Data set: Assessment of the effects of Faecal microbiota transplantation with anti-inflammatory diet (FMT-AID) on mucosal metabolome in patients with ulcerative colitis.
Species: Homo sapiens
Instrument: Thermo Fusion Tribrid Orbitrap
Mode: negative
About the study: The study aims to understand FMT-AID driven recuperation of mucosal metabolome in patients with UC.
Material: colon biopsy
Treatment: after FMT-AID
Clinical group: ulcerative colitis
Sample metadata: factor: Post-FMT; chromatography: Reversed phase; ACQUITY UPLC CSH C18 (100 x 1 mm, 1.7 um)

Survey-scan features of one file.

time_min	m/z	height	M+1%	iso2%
4.84	201.1133	6.2e3	-	-
4.87	259.1301	3.4e4	-	-
4.87	368.1693	3.0e4	-	-
4.87	376.0666	2.9e4	-	-
4.87	454.2311	2.4e4	-	-
4.87	153.0192	2.3e4	-	-
4.87	160.9391	1.2e4	-	-
4.87	286.9085	7.4e3	-	-
4.90	91.0129	3.6e4	-	-
4.90	387.0255	2.9e4	-	-
4.90	404.0156	2.9e4	-	-
4.90	345.1782	2.3e4	-	-
4.90	400.0028	2.2e4	-	-
4.90	245.1144	2.1e4	-	-
4.90	139.0399	6.7e3	-	-
4.93	464.2503	5.1e4	-	-
4.93	277.1196	2.6e4	-	-
4.93	205.0718	2.4e4	-	-
4.93	221.1031	2.2e4	-	-
4.93	88.0403	2.1e4	-	-
4.93	354.0784	2.1e4	-	-
4.93	348.0615	1.9e4	-	-
4.93	352.1039	1.1e4	-	-
4.93	171.9469	9.4e3	-	-
4.93	227.1038	9.1e3	-	-
4.93	202.0721	6.6e3	-	-
4.93	90.9083	5.8e3	-	-
4.96	318.0289	2.3e4	-	-
4.96	457.5858	1.3e4	-	-
4.96	211.0838	1.3e4	-	-
4.96	446.0721	9.0e3	-	-
4.96	208.9345	8.2e3	-	-
4.96	327.8594	7.4e3	-	-
4.96	215.0926	7.4e3	-	-
4.96	155.0713	7.1e3	-	-
4.96	180.9124	6.2e3	-	-
4.99	90.9941	3.7e4	-	-
4.99	184.9159	3.2e4	-	-
4.99	275.0887	2.5e4	-	-
4.99	244.1304	2.2e4	-	-
4.99	275.8799	1.8e4	-	-
4.99	513.1954	1.3e4	-	-
4.99	314.0235	8.1e3	-	-
4.99	194.9898	6.9e3	-	-
5.01	371.9012	2.3e4	-	-
5.01	387.2251	1.5e4	-	-
5.01	254.9171	1.1e4	-	-
5.01	237.9078	9.2e3	-	-
5.01	321.0729	8.9e3	-	-
5.01	294.9537	6.7e3	-	-
5.01	437.9061	6.2e3	-	-
5.04	145.9307	1.0e5	-	-
5.04	438.0746	1.9e4	-	-
5.04	310.1159	1.2e4	-	-
5.04	403.8787	8.7e3	-	-
5.04	174.9605	8.3e3	-	-
5.04	316.8876	6.7e3	-	-
5.04	203.0866	6.3e3	-	-
5.04	324.8822	5.8e3	-	-
5.07	91.0131	4.1e4	-	-
5.07	430.2309	1.5e4	-	-
5.07	314.1361	1.3e4	-	-
5.07	376.0864	1.2e4	-	-
5.07	161.0818	9.6e3	-	-
5.07	183.0662	6.7e3	-	-
5.10	146.9232	3.3e4	-	-
5.10	727.4003	2.9e4	-	-
5.10	462.0671	2.8e4	-	-
5.10	246.8866	2.4e4	-	-
5.10	318.1131	2.1e4	-	-
5.10	154.0509	2.1e4	-	-
5.10	588.1102	1.6e4	-	-
5.10	549.0880	1.3e4	-	-
5.10	359.8713	1.1e4	-	-
5.10	248.0678	9.2e3	-	-
5.10	156.0301	7.9e3	-	-
5.10	368.8898	7.4e3	-	-
5.13	269.1145	5.4e4	-	-
5.13	253.1195	3.5e4	-	-
5.13	112.9991	2.6e4	-	-
5.13	196.9855	1.9e4	-	-
5.13	143.9353	8.1e3	-	-
5.13	100.0038	7.0e3	-	-
5.13	100.9258	6.6e3	-	-
5.16	189.0768	2.7e4	-	-
5.16	251.1039	2.0e4	-	-
5.16	392.1577	1.3e4	-	-
5.16	252.9035	9.9e3	-	-
5.16	172.9579	7.3e3	-	-
5.16	163.8973	5.7e3	-	-
5.19	176.0386	3.8e4	-	-
5.19	288.1567	2.1e4	-	-
5.19	583.2737	2.0e4	-	-
5.19	284.9913	1.5e4	-	-
5.19	332.1272	9.8e3	-	-
5.19	143.9332	8.6e3	-	-
5.19	278.1148	8.4e3	-	-
5.19	154.9961	7.8e3	-	-
5.19	476.5582	7.7e3	-	-
5.19	325.9013	7.0e3	-	-
5.19	271.9294	6.7e3	-	-
5.19	904.2945	5.5e3	-	-
5.19	197.9632	5.2e3	-	-
5.22	667.0926	8.4e4	-	-
5.22	90.9935	3.9e4	-	-
5.22	689.0745	1.5e4	-	-
5.22	485.5634	1.2e4	-	-
5.22	490.8174	1.2e4	-	-
5.22	466.0523	1.1e4	-	-
5.22	224.9993	7.6e3	-	-
5.22	155.8740	6.0e3	-	-
5.22	356.8309	5.7e3	-	-
5.22	289.9345	5.7e3	-	-
5.25	482.2163	5.5e4	32	-
5.25	628.0704	5.0e4	21	-
5.25	364.1533	4.8e4	-	-
5.25	185.0431	3.1e4	-	-
5.25	304.5263	9.0e3	-	-
5.25	142.9531	8.5e3	-	-
5.25	232.0594	7.5e3	-	-
5.25	373.1730	7.4e3	-	-
5.25	146.9829	6.1e3	-	-
5.28	450.0881	3.1e4	-	-
5.28	154.9749	1.6e4	-	-
5.28	316.1516	1.2e4	-	-
5.28	576.8641	7.4e3	-	-
5.28	127.0035	7.0e3	-	-
5.28	113.0606	7.0e3	-	-
5.28	135.9019	5.7e3	-	-
5.31	144.0665	4.8e4	-	-
5.31	221.0933	4.2e4	-	-
5.31	245.1144	1.7e4	-	-
5.31	175.0611	1.4e4	-	-
5.31	199.0014	9.2e3	-	-
5.31	326.9037	8.1e3	-	-
5.31	458.2259	7.6e3	-	-
5.31	306.9193	6.8e3	-	-
5.34	167.0325	3.1e4	-	-
5.34	213.0381	2.1e4	-	-
5.34	668.0959	1.8e4	-	-
5.34	346.1622	1.4e4	-	-
5.34	83.0501	1.0e4	-	-
5.34	222.9502	8.5e3	-	-
5.34	137.0355	7.2e3	-	-
5.34	221.0104	7.1e3	-	-
5.34	118.0508	7.1e3	-	-
5.34	324.1932	6.6e3	-	-
5.34	218.9635	6.2e3	-	-
5.34	201.9061	6.0e3	-	-
5.37	251.1138	1.1e4	-	-
5.37	758.2366	6.8e3	-	-
5.37	649.0820	6.5e3	-	-
5.37	330.9210	4.8e3	-	-
5.40	394.0107	4.1e4	-	-
5.40	401.0281	3.8e4	-	-
5.40	348.0052	3.0e4	-	-
5.40	429.1546	2.9e4	-	-
5.40	407.0451	2.7e4	-	-
5.40	298.1410	2.5e4	-	-
5.40	469.0155	2.2e4	-	-
5.40	261.0414	1.9e4	-	-
5.40	351.0135	1.8e4	-	-
5.40	443.9932	1.4e4	-	-
5.40	461.9981	1.3e4	-	-
5.40	537.0030	1.2e4	-	-
5.40	475.0325	1.2e4	-	-
5.40	627.1227	6.0e3	-	-
5.43	456.2102	1.3e4	-	-
5.43	137.9910	7.6e3	-	-
5.43	650.0525	7.5e3	-	-
5.43	237.0617	6.1e3	-	-
5.43	346.0561	6.0e3	-	-
5.43	196.0615	5.6e3	-	-
5.46	277.0654	7.7e4	14	-
5.46	142.0661	6.1e4	-	-
5.46	497.1893	4.8e4	-	-
5.46	583.3604	4.0e4	-	-
5.46	297.1557	2.3e4	-	-
5.46	154.9745	1.5e4	-	-
5.46	246.9681	1.3e4	-	-
5.46	173.5386	1.2e4	-	-
5.46	345.0529	1.0e4	-	-
5.46	174.9605	8.8e3	-	-
5.46	295.1276	8.2e3	-	-
5.49	227.1402	4.8e4	-	-
5.49	303.1716	1.3e4	-	-
5.49	272.1618	9.6e3	-	-
5.49	221.0820	8.0e3	-	-
5.49	172.0615	6.4e3	-	-
5.49	207.0682	5.9e3	-	-
5.52	400.1979	1.1e5	20	-
5.52	195.0524	8.9e4	-	-
5.52	240.9942	5.6e4	-	-
5.52	732.2886	3.0e4	-	-
5.52	227.1038	3.0e4	-	-
5.52	331.0607	2.1e4	-	-
5.52	289.8856	1.8e4	-	-
5.52	422.1800	1.7e4	-	-
5.52	381.2147	1.4e4	-	-
5.52	513.3409	1.4e4	-	-
